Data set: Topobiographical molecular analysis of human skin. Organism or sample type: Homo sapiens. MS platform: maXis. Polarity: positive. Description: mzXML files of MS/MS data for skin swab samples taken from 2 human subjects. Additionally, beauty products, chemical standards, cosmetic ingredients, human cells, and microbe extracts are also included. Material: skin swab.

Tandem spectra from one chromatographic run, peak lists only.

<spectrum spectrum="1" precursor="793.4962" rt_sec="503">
<mz_values>791.5701 791.5576 791.4922 790.6644 790.5734 774.4858 693.4977 692.4948 691.5026 674.4931 673.4875 629.4636 605.4869 602.3551 523.3492 505.3364 489.3176 427.8058 385.2133 365.1400 363.0721 353.2293 338.1190 331.1760 327.1432 325.1577 321.2687 311.2980 309.2815 287.1395 223.1713 193.1187 184.0736 169.1201 161.1342 137.1082</mz_values>
<intensity_values>39 29 28 39 35 33 63 81 71 85 100 38 29 29 29 28 27 29 27 30 28 27 30 28 37 27 30 30 34 25 25 28 28 30 25 38</intensity_values>
</spectrum>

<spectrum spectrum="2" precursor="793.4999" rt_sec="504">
<mz_values>791.5979 791.5587 789.6084 751.4211 722.4929 694.5098 693.4955 692.5045 691.4990 674.5717 674.4874 673.4872 653.9119 601.4280 559.0040 509.3651 481.3726 461.3274 443.2775 433.3379 422.3456 408.2101 395.3661 371.1745 367.2034 365.1355 346.0653 337.0903 316.1151 285.1786 277.2206 249.1469 243.1200 200.1185 157.1189 147.1156</mz_values>
<intensity_values>32 30 17 19 18 16 45 21 24 20 68 100 18 16 17 17 17 16 16 18 18 18 19 16 19 16 21 18 17 16 17 21 18 21 16 16</intensity_values>
</spectrum>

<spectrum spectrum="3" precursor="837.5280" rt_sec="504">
<mz_values>835.5844 834.7199 833.6603 819.5927 753.0188 751.4374 737.5400 737.5051 736.5213 735.5120 718.5007 717.5099 697.4733 674.4879 673.4922 672.5129 629.4648 524.4047 523.3126 497.3640 463.3495 441.0242 377.3284 357.1936 341.2078 339.2238 337.1064 330.2357 310.1378 309.2736 287.1393 280.2611 269.7179 265.1465 136.1251</mz_values>
<intensity_values>38 22 31 25 36 25 39 36 38 35 25 100 26 22 19 27 31 29 27 22 25 25 26 27 27 25 18 34 31 25 25 26 30 26 29</intensity_values>
</spectrum>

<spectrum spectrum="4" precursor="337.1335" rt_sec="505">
<mz_values>322.3191 321.3104 306.8726 303.2982 271.0516 268.2610 265.2533 247.2424 240.2246 234.1011 212.1985 199.1829 195.1768 191.1838 179.1755 165.1642 163.1563 157.1562 153.1272 149.1311 149.0704 142.1237 141.1651 137.1313 136.1158 129.1277 127.1143 123.1137 121.1006 111.1160 111.0871 110.1040 109.1014 97.0630 95.0880 91.0536</mz_values>
<intensity_values>53 100 15 43 21 21 17 24 17 15 24 18 16 14 16 19 21 18 18 31 20 25 19 19 19 21 18 27 16 16 19 18 29 15 18 17</intensity_values>
</spectrum>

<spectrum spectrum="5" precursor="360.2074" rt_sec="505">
<mz_values>301.1735 210.1065 165.0755 164.0767 163.0751 162.9081 106.0350 105.0335</mz_values>
<intensity_values>2 2 3 14 100 2 5 47</intensity_values>
</spectrum>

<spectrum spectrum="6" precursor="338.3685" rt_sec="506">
<mz_values>322.3172 321.3146 304.3053 303.3045 282.2735 268.2614 265.2419 226.2158 220.2166 219.2103 212.1990 207.2086 198.1891 197.0923 195.1770 191.1779 181.1930 181.1208 177.1632 169.2000 167.1425 156.1348 150.1355 139.1502 139.1150 137.1359 136.1203 125.0975 121.1003 111.1163 111.0798 109.0998 107.0853 100.0763 97.1031 95.0872</mz_values>
<intensity_values>28 100 23 49 18 23 16 24 17 33 24 21 25 23 17 17 16 17 30 17 33 39 16 17 16 18 16 20 19 19 16 15 18 21 35 17</intensity_values>
</spectrum>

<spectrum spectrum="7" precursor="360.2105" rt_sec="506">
<mz_values>165.0813 164.0784 163.0759 126.1634 106.0373 105.0341</mz_values>
<intensity_values>4 16 100 2 4 22</intensity_values>
</spectrum>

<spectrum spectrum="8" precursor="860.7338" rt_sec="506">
<mz_values>858.6636 858.6018 857.6528 857.5906 856.6472 848.6979 845.6587 844.6121 843.6349 826.6144 805.5200 798.6561 735.5097 647.2883 544.2433 519.3770 517.4478 489.3810 485.3010 449.2453 441.2630 440.2976 399.2455 393.3088 371.2239 365.1311 343.1603 341.3470 337.0993 315.2881 309.1928 292.9868 245.0806 233.0739 134.0867</mz_values>
<intensity_values>43 37 55 35 31 45 29 29 100 29 37 37 39 39 45 37 37 39 39 49 33 59 47 37 41 82 39 43 29 51 45 49 39 39 45</intensity_values>
</spectrum>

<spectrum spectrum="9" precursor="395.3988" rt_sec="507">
<mz_values>393.2975 315.3017 301.2870 297.2594 275.2737 255.2110 247.2423 241.1921 227.1770 215.1783 213.1641 201.1645 199.1469 173.1339 161.1339 159.1176 158.1039 157.1008 149.1314 147.1160 145.1010 143.0851 133.1015 131.0863 130.0758 129.0690 125.1343 123.1148 119.0849 117.0690 111.1164 109.1008 107.0850 105.0694 95.0865 91.0537</mz_values>
<intensity_values>18 14 15 15 44 29 14 48 28 19 26 23 14 23 20 91 15 33 31 30 100 14 57 38 15 20 18 23 33 16 15 17 21 42 19 20</intensity_values>
</spectrum>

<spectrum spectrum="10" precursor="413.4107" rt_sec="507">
<mz_values>411.3590 404.1868 398.4157 396.3730 395.3674 301.1511 273.2216 271.2054 270.1129 255.2071 233.2267 231.1747 213.1587 211.1441 206.1597 185.1281 183.1197 177.1612 173.1307 161.1354 160.1200 159.1184 158.1114 157.1022 149.1335 147.1160 143.0828 141.0729 133.1021 131.0850 119.0857 117.0713 115.0558 107.0842 105.0690 95.0950</mz_values>
<intensity_values>24 7 7 48 100 10 8 9 8 10 11 10 6 7 7 8 6 6 24 17 12 15 10 8 6 8 11 9 12 10 7 10 8 14 11 6</intensity_values>
</spectrum>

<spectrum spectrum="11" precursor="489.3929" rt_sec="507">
<mz_values>487.4973 487.3393 470.3642 453.3550 430.3441 427.3078 369.2729 369.2347 293.1094 286.0890 251.1183 239.1164 235.1547 233.1116 212.1720 157.1188 133.0986 127.0202 95.0850</mz_values>
<intensity_values>66 69 54 54 46 60 57 60 54 66 66 54 54 100 54 54 40 57 71</intensity_values>
</spectrum>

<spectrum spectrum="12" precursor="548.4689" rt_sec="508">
<mz_values>545.3906 543.3843 542.8895 542.3850 540.9185 540.4172 539.9131 381.8058 379.3507 348.2803 337.1049 330.2355 328.2513 327.7581 316.0972 299.2408 295.2253 292.2251 272.1951 270.7047 269.7307 263.1583 243.1769 241.2054 233.1775 173.1563 145.1255 117.0882 115.1106 101.0900</mz_values>
<intensity_values>9 11 19 19 16 44 100 10 10 9 12 10 10 13 9 10 21 9 10 9 9 15 8 10 12 16 9 16 10 10</intensity_values>
</spectrum>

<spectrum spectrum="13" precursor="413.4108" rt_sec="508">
<mz_values>411.3602 397.3792 396.3683 395.3664 341.3143 301.1429 247.2381 241.1998 239.2365 235.2385 233.2138 231.1824 221.2266 219.1720 215.1779 191.1463 187.1471 177.1274 175.1471 173.1296 165.1259 161.1332 160.1222 159.1170 157.1012 145.1005 137.1058 134.1053 133.1007 121.1001 119.0882 117.0665 109.0987 107.0875 105.0667 95.0879</mz_values>
<intensity_values>28 8 15 100 7 15 7 8 6 7 6 8 11 7 8 8 11 31 8 9 8 12 8 23 6 7 6 5 10 8 5 6 10 8 5 12</intensity_values>
</spectrum>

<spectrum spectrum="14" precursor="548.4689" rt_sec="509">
<mz_values>545.4211 542.8926 542.3901 541.4110 540.9186 540.4130 539.9133 413.2564 369.2631 347.2731 330.2331 328.7575 327.7572 301.2184 298.7408 289.2334 277.2225 272.1982 270.7298 270.2242 269.7192 263.1586 255.2246 251.1797 244.1821 233.1790 231.1946 175.1327 173.1541 117.0932 115.1130</mz_values>
<intensity_values>10 39 39 12 33 98 100 14 10 14 9 10 16 15 23 18 12 11 14 15 26 12 10 14 10 31 21 25 35 13 33</intensity_values>
</spectrum>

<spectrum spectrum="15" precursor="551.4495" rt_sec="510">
<mz_values>549.9292 549.4273 548.9305 548.4274 543.3926 542.8915 542.3903 541.4134 540.9163 540.4166 539.9140 533.4567 385.7985 356.7808 339.1103 328.2625 327.7574 289.2370 277.2145 272.2025 270.2198 269.7155 243.1742 233.1734 231.1947 214.1551 175.1316 173.1523 159.1403 117.0936 115.1117</mz_values>
<intensity_values>18 48 100 94 22 45 48 11 42 54 45 14 10 10 9 15 17 18 16 21 15 10 15 12 30 11 15 61 9 10 24</intensity_values>
</spectrum>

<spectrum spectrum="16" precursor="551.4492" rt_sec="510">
<mz_values>549.9293 549.4257 548.9287 548.4258 543.8926 543.3893 542.8880 542.3882 541.9264 541.4153 540.9180 540.4130 539.9113 533.4510 429.2808 424.8293 330.2375 299.2429 298.7425 295.2289 290.2319 289.2406 277.2178 272.7045 272.1984 269.7203 243.1758 233.1753 231.1964 214.1564 175.1310 174.1582 173.1535 117.0912 115.1113</mz_values>
<intensity_values>13 53 100 92 9 26 27 36 7 12 29 50 90 11 8 8 10 11 10 30 7 11 7 7 16 22 14 22 20 9 10 7 72 16 29</intensity_values>
</spectrum>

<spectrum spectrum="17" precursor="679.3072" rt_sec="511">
<mz_values>676.5968 611.3272 481.8780 477.3714 473.1498 461.3103 430.3754 415.3374 391.2221 377.2202 368.3186 367.1405 366.1393 365.1361 339.1048 338.1054 337.1519 337.1036 335.2203 325.2220 321.7427 294.1964 283.2668 264.2602 257.2341 211.1424 175.1295 117.0961 100.0453 95.9381</mz_values>
<intensity_values>3 2 2 3 3 2 3 2 2 2 2 5 28 100 3 13 4 34 2 2 2 3 4 2 2 3 5 3 2 3</intensity_values>
</spectrum>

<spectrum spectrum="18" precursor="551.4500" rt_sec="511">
<mz_values>549.9329 549.4308 548.9274 548.4262 543.3956 542.8912 542.3895 541.4200 540.9152 540.4150 539.9145 327.7606 301.2145 298.7418 295.2291 289.2361 277.2147 272.1989 270.2194 269.7193 243.1758 241.2032 233.1748 231.1941 214.1537 185.1352 175.1333 174.1559 173.1538 117.0922 115.1126</mz_values>
<intensity_values>10 29 98 83 26 61 68 18 43 100 78 13 15 16 9 16 10 19 13 19 17 10 20 19 22 10 13 17 62 29 28</intensity_values>
</spectrum>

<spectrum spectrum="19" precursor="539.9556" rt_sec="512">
<mz_values>538.4276 485.3538 438.3446 387.2759 365.2742 347.2860 327.7647 299.2439 298.7403 291.2136 289.2382 273.1954 269.9333 269.7195 265.2533 251.1862 243.1761 241.1985 233.1726 232.1958 231.1956 212.1748 185.1359 175.1329 174.1571 173.1547 117.0890 115.1113</mz_values>
<intensity_values>14 16 15 18 15 24 27 22 14 19 17 14 13 51 12 25 24 22 49 14 55 12 34 44 13 100 18 47</intensity_values>
</spectrum>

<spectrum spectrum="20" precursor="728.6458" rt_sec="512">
<mz_values>725.4810 712.5647 711.5635 681.4360 619.4106 571.4968 568.4969 473.4092 459.2793 453.2527 400.0923 386.3755 385.3672 383.2292 371.2192 365.1274 356.7690 341.3344 338.1041 337.1009 311.1995 299.9189 283.1742 249.1040 232.1795 228.1257 227.1311 191.1151 187.1477 177.1163 176.0912 163.1112 159.1389 133.0876 117.0949 116.0871</mz_values>
<intensity_values>30 62 100 25 24 26 26 35 40 25 29 32 25 24 35 26 26 27 60 67 26 24 24 44 26 24 29 27 24 33 25 26 30 24 26 27</intensity_values>
</spectrum>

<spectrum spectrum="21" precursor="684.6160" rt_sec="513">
<mz_values>682.9213 682.6225 681.6334 681.5728 681.0107 680.5742 680.4868 668.5388 667.5366 613.4675 590.2852 415.2538 410.7729 398.2413 388.2900 385.3685 371.2242 367.1490 366.1385 365.1323 349.2905 341.3478 341.3135 341.1893 339.1147 320.7342 275.1752 251.2570 233.1682 214.0238 205.1049 177.1119 173.0755 133.0864 117.0914 111.1212</mz_values>
<intensity_values>9 9 11 9 9 9 9 60 100 11 9 24 9 9 10 8 9 26 18 14 8 12 8 8 15 9 10 9 8 9 8 20 11 9 8 9</intensity_values>
</spectrum>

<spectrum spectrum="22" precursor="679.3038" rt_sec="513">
<mz_values>676.6049 647.5049 617.4874 537.3501 505.3539 367.1417 366.1389 365.1359 339.1156 338.1069 337.1050 319.1481 298.7528 287.1898 283.2612 255.2055 253.1958 214.1722 183.1010 157.0466 117.0940 110.1103 109.0717</mz_values>
<intensity_values>2 2 2 2 2 6 21 100 2 10 36 2 2 2 4 2 3 2 2 2 2 2 2</intensity_values>
</spectrum>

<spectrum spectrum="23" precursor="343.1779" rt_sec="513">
<mz_values>341.1857 340.3897 327.2014 302.1475 217.0858 207.2603 192.9417 164.0771 163.0756 160.1111 158.1748 151.1141 149.1336 106.0355 105.0336</mz_values>
<intensity_values>6 6 5 5 6 6 6 18 100 6 7 8 7 12 48</intensity_values>
</spectrum>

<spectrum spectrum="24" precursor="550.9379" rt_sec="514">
<mz_values>549.4273 548.9266 548.4905 548.4284 547.9180 543.9020 542.8927 542.3928 541.4741 541.3889 540.9176 540.4199 539.9133 505.3390 307.2457 301.7184 298.7440 291.2203 289.2352 272.7009 272.2021 270.2200 269.7135 241.1989 231.1936 175.1314 173.1507 117.0908 115.1098</mz_values>
<intensity_values>27 91 13 100 22 17 44 34 11 11 34 35 74 11 16 10 14 14 13 13 29 16 19 20 18 14 19 14 13</intensity_values>
</spectrum>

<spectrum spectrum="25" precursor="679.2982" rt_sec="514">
<mz_values>677.4612 676.5231 664.5916 661.5557 659.4965 658.6032 647.4310 509.4028 454.2790 420.2402 415.8094 407.3553 377.2321 372.2404 367.1429 366.1395 365.1367 364.9536 363.1972 359.2259 339.1103 338.1095 337.1063 335.1789 328.2626 310.2956 309.2738 283.8373 283.2615 281.1740 271.2156 265.2665 255.1676 213.1755 191.1510 105.0359</mz_values>
<intensity_values>4 3 2 3 3 3 2 2 3 2 3 3 2 3 9 25 100 4 3 2 2 11 52 2 2 2 3 2 2 2 3 2 2 3 3 2</intensity_values>
</spectrum>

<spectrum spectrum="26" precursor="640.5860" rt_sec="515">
<mz_values>638.5299 625.5190 624.5139 623.5071 605.4966 491.4262 484.3604 473.8682 423.3624 417.7982 414.8125 403.2843 372.2268 371.2246 365.1345 342.3436 341.3416 337.1039 309.2760 293.2133 291.1558 279.1962 253.2838 233.1895 228.1335 227.1300 227.0221 218.1447 184.2139 177.1128 153.0044 141.1132 139.1480 133.0846 127.1458 89.0613</mz_values>
<intensity_values>12 23 75 100 8 8 9 9 15 9 8 9 16 17 11 9 11 15 14 9 11 12 8 11 11 9 8 8 8 28 8 9 8 16 8 10</intensity_values>
</spectrum>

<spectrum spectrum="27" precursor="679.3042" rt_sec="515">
<mz_values>676.6050 676.5259 617.4482 368.1389 367.1451 366.2003 366.1412 365.2688 365.2194 365.1356 363.2122 342.1634 338.1078 337.1042 333.2661 331.2664 284.2673 283.2666 283.1510 249.1030 244.1729 243.0929 233.1786 189.1633 169.0839 157.0965 118.0987</mz_values>
<intensity_values>4 2 2 3 6 2 18 2 2 100 2 2 11 56 2 2 4 3 4 2 3 2 2 2 2 2 2</intensity_values>
</spectrum>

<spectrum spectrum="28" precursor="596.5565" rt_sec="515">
<mz_values>594.9415 594.4694 581.4883 580.4864 579.9648 579.4864 564.4420 541.8209 491.4287 449.8656 405.3535 386.3925 386.3625 356.3338 342.3620 333.2015 329.1945 327.2762 327.2030 305.2220 293.2867 278.0853 265.1693 229.1871 223.1564 221.1323 211.1685 178.1154 177.1104 169.1976 153.0954 151.1117 133.0880 119.0817 117.0897 89.0575</mz_values>
<intensity_values>9 21 18 54 9 100 9 10 12 9 24 11 13 10 9 10 10 9 26 9 12 9 9 10 9 9 9 10 10 10 10 10 18 8 14 11</intensity_values>
</spectrum>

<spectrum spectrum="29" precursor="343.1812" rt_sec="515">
<mz_values>340.3913 309.2037 281.2573 281.2072 261.8676 171.1012 164.0809 163.0767 128.9659 123.1138 105.0333 104.9666</mz_values>
<intensity_values>6 6 5 7 7 5 20 100 6 6 56 6</intensity_values>
</spectrum>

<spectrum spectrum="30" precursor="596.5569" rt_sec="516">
<mz_values>593.5117 582.4869 581.4857 580.4888 579.4815 491.4352 457.3902 423.3528 405.3519 385.3684 365.1337 361.9553 361.2936 342.3424 341.3372 329.1980 328.2079 327.2025 309.1929 283.1761 279.1805 277.1875 265.1676 247.2363 240.1539 239.1487 227.1240 221.1372 177.1126 173.0985 161.1208 141.1132 133.0852 122.9396 117.0890 93.0719</mz_values>
<intensity_values>5 4 11 32 100 5 4 4 4 10 5 4 4 6 12 6 4 17 3 5 4 4 6 3 4 4 4 6 21 4 4 6 12 3 6 4</intensity_values>
</spectrum>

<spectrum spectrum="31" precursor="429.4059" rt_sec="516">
<mz_values>427.2739 413.3744 412.3731 411.3582 409.3464 394.3575 393.3552 371.3316 369.3612 359.3425 315.3097 315.2709 285.2223 275.1951 257.1882 247.1752 219.1737 217.0244 215.1860 199.1326 195.0742 183.1360 171.0804 169.1019 161.1392 151.0384 147.1204 145.0957 133.1033 131.0902 129.0630 124.1152 106.0756 105.0685 95.0832 92.0581</mz_values>
<intensity_values>31 36 64 93 31 33 100 42 47 51 44 49 49 42 44 31 56 47 53 47 47 44 42 51 58 51 44 47 47 58 51 42 47 56 80 56</intensity_values>
</spectrum>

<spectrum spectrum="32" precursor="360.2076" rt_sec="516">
<mz_values>164.0791 163.0756 162.9830 106.0376 105.0335</mz_values>
<intensity_values>11 100 3 6 45</intensity_values>
</spectrum>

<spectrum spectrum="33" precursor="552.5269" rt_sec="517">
<mz_values>539.4999 538.4575 537.4598 537.0092 536.4620 535.4553 491.4448 465.3717 411.3372 386.3720 385.3641 375.3575 365.1416 341.3357 297.3173 284.1813 283.1761 277.2105 265.1644 259.2071 253.2844 237.1040 222.1404 221.1416 214.1550 185.1378 177.1112 169.1935 151.0970 141.1636 135.0047 133.0861 129.0720 117.0891 96.9436 87.9912</mz_values>
<intensity_values>3 3 17 4 39 100 3 3 3 3 4 3 3 7 7 7 23 3 3 3 7 3 3 8 3 3 10 3 3 3 3 16 6 3 3 3</intensity_values>
</spectrum>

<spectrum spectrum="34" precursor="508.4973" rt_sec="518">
<mz_values>506.3845 497.0348 493.4346 493.3891 492.4338 491.4297 475.3837 466.3524 448.4030 447.3987 385.3681 345.3922 341.3387 337.1047 298.3144 297.3149 256.9743 239.1484 237.1406 227.1237 219.9807 209.1162 195.1248 193.1488 191.1040 183.2061 177.1125 151.0992 142.1518 134.0937 133.0854 119.0881 113.1349 111.1129 99.1148 99.0435</mz_values>
<intensity_values>4 3 4 4 30 100 4 4 4 5 12 5 8 5 6 4 4 27 4 3 4 6 7 4 4 3 7 4 4 3 7 4 4 4 3 4</intensity_values>
</spectrum>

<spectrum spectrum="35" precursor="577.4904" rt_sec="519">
<mz_values>575.4333 575.3694 571.9083 571.4033 570.4407 569.9371 569.4380 568.9335 562.4168 560.5054 513.3856 422.3371 387.2465 386.3061 338.1018 337.1018 330.2355 308.2372 305.2065 295.2350 289.2437 278.2177 269.7209 262.1827 249.1938 244.1167 242.2348 233.1893 231.1979 227.2018 217.1987 166.9422 159.1163</mz_values>
<intensity_values>31 28 17 28 20 25 65 100 15 16 17 15 15 20 17 54 15 20 15 17 17 17 31 15 16 15 23 15 26 18 16 20 15</intensity_values>
</spectrum>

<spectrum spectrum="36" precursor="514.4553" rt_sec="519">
<mz_values>511.3942 495.3696 481.3934 477.8317 451.2240 449.7344 441.3621 431.4276 381.1108 279.1935 274.1832 252.2001 233.1164 227.1237 213.1230 212.0504 211.0961 207.1743 177.0871 142.9422 105.0347 91.0554</mz_values>
<intensity_values>89 66 53 100 55 53 63 66 71 61 53 53 61 53 74 58 61 63 58 55 55 55</intensity_values>
</spectrum>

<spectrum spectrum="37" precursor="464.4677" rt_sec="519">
<mz_values>457.8110 449.4225 449.3787 448.4621 448.4088 447.4034 445.9437 426.1826 421.3437 341.3447 337.0995 313.3102 297.3285 267.1575 255.2799 253.2889 238.1767 215.9507 197.1226 196.1279 195.1234 177.1129 155.1798 147.1155 133.0847 123.0807 116.0614 107.9663 107.0690</mz_values>
<intensity_values>4 7 4 9 26 100 4 4 4 6 8 4 6 5 4 7 4 4 4 5 26 4 3 6 7 5 5 5 4</intensity_values>
</spectrum>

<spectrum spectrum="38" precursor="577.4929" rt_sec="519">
<mz_values>575.4133 572.9124 571.9087 571.4117 569.9374 569.4332 568.9333 511.3831 463.3665 388.3253 369.2655 366.1355 365.1311 359.7721 337.1064 328.2551 308.2534 298.7459 289.2382 269.7223 243.1746 233.1793 231.1946 227.1976 214.1518 197.0897 175.1311 173.1512 154.1302 117.0899 115.1146</mz_values>
<intensity_values>21 14 39 51 59 52 100 13 16 13 13 21 23 14 27 26 13 22 25 39 23 22 23 16 13 13 13 34 13 15 28</intensity_values>
</spectrum>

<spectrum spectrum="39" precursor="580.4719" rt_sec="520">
<mz_values>578.9526 578.4550 577.9492 577.4481 572.4172 571.9125 571.4119 569.9362 569.4332 568.9374 430.2951 387.3073 386.8027 359.7683 359.2519 349.2719 337.1105 328.2635 327.7546 298.7403 293.2126 272.2001 270.7244 270.2176 241.1901 233.1783 231.1891 173.1527 116.1128 115.1121</mz_values>
<intensity_values>21 67 86 72 9 12 31 32 100 79 9 9 9 9 13 9 12 13 15 13 19 16 10 10 9 12 14 48 9 10</intensity_values>
</spectrum>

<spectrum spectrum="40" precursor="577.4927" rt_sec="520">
<mz_values>575.4215 571.9122 571.4091 570.4449 569.9389 569.4363 568.9338 438.3228 405.3223 365.1366 359.2625 357.2904 356.7811 327.7588 301.7224 299.2415 298.7368 292.2175 290.2460 289.2371 272.1943 270.2248 269.7177 243.1779 241.2000 233.1773 231.1961 227.2023 214.1508 175.1348 173.1545 117.0891 115.1121</mz_values>
<intensity_values>5 18 35 5 27 68 100 5 8 10 6 6 8 12 5 5 7 5 5 7 8 6 12 10 9 9 13 5 7 5 46 9 20</intensity_values>
</spectrum>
